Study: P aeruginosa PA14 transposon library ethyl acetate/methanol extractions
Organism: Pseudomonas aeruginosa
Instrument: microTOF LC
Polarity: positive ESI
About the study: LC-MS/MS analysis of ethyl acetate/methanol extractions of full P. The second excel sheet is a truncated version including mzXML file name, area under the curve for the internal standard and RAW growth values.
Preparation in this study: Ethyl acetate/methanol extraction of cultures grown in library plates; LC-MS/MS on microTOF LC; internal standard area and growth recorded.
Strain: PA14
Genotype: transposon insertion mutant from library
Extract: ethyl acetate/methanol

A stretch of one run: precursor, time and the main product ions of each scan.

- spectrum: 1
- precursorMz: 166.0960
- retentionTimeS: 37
          m/z    Intensität
===========================
       77.039            18
       79.056             6
       91.056            20
       92.046             6
       93.069            24
       95.054            16
      102.045            15
      103.055           100
      104.058            21
      105.049            20
      106.052             7
      107.049             5
      118.068            15
      120.082            92
      121.087            18
//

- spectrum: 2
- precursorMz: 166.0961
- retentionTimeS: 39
          m/z    Intensität
===========================
       77.038             9
       91.055            13
       93.072            15
       94.075             8
       95.051            15
       98.060             6
      102.039             8
      103.056           100
      104.059            26
      105.047            43
      106.049             6
      119.081             5
      120.084            94
      121.083            29
      122.091             5
//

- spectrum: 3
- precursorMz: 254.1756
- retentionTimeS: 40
          m/z    Intensität
===========================
       70.068             6
      112.093             4
      122.098             5
      125.073            10
      138.099             4
      167.117            18
      168.125             7
      174.981             5
      194.139             6
      195.113           100
      196.113            20
      197.123             6
//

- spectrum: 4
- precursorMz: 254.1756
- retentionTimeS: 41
          m/z    Intensität
===========================
       70.068             6
       98.067             9
      123.100            13
      126.081             9
      150.093            18
      154.070             9
      165.067             8
      166.141             7
      167.120            49
      169.133             7
      195.113           100
      196.117            34
      209.094             5
      243.033             8
//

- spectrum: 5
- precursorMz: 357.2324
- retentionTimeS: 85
          m/z    Intensität
===========================
       70.068             9
       84.040            10
       98.060            11
      101.071            12
      115.082            11
      126.045             8
      130.052            11
      147.079            34
      183.148            10
      185.166             8
      189.072            11
      198.126            10
      208.100             6
      209.094            14
      210.164             5
      227.103            25
      228.116             6
      229.161             7
      242.189             9
      244.130           100
      245.124            12
      307.056             8
//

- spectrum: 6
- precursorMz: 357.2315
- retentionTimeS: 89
          m/z    Intensität
===========================
       70.068             8
       84.050            10
       85.037            11
       86.098            23
      116.068            10
      129.098             5
      130.050            25
      147.073            31
      153.099             6
      183.151            13
      185.166             6
      196.077             7
      225.121             6
      227.106            17
      244.128           100
      245.024             5
      245.144            11
      246.133             8
      321.188             6
      354.172             7
//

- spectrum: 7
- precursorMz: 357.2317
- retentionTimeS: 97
          m/z    Intensität
===========================
       70.070            16
       84.046            18
       85.101             8
       86.098            20
       87.094             8
      129.098             6
      130.049            24
      132.062            10
      142.105             6
      147.076            66
      183.149            13
      227.100            14
      228.103             6
      244.133           100
      245.134            17
      290.174             8
      313.208             6
//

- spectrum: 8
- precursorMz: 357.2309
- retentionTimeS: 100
          m/z    Intensität
===========================
       70.066             6
       84.082             5
       85.084             4
       86.104             5
       98.061             4
      112.039             6
      130.056            18
      131.053             6
      146.060             4
      147.078            33
      152.060             4
      211.141             6
      244.130           100
      245.130            14
      307.180             4
//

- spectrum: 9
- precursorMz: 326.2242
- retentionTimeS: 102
          m/z    Intensität
===========================
       70.066            14
       79.995             6
       98.060            10
      116.068            17
      144.071             9
      156.086             6
      180.042             8
      182.135             9
      188.066             8
      195.106            14
      196.122             9
      208.072             7
      213.121           100
      214.124            18
      238.120             8
      244.177             5
      258.136             6
      262.135            10
      269.115             6
      273.219             5
//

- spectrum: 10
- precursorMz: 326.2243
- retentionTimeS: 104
          m/z    Intensität
===========================
       70.068            13
       70.994             5
       98.023             4
      102.942             5
      116.073            10
      124.114             6
      129.098             6
      146.099             4
      153.067             4
      167.161             5
      181.095             5
      213.125           100
      214.129            17
      217.123             5
      226.118             9
//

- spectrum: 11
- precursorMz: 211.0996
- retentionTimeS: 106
          m/z    Intensität
===========================
       95.042             9
      110.075             6
      130.019             6
      143.079             4
      144.064             6
      154.070             6
      156.082             6
      166.051             6
      167.063             5
      168.070           100
      169.073            28
      181.060            10
      182.083            15
      183.090            40
      184.101            11
      196.064            68
      197.067            10
      207.136             5
//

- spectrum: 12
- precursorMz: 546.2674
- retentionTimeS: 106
          m/z    Intensität
===========================
       70.066            11
      102.051            10
      127.092            15
      148.061            10
      157.096            20
      167.088             7
      171.107             6
      185.090            51
      187.108            26
      189.073             8
      199.108            11
      203.096             8
      214.091             7
      215.139            17
      230.111            13
      235.094            47
      236.094            12
      237.098             8
      241.159             9
      245.075            14
      246.084             8
      270.110             9
      285.142             8
      314.139            16
      332.147           100
      333.149            23
      365.173             7
      482.250             6
//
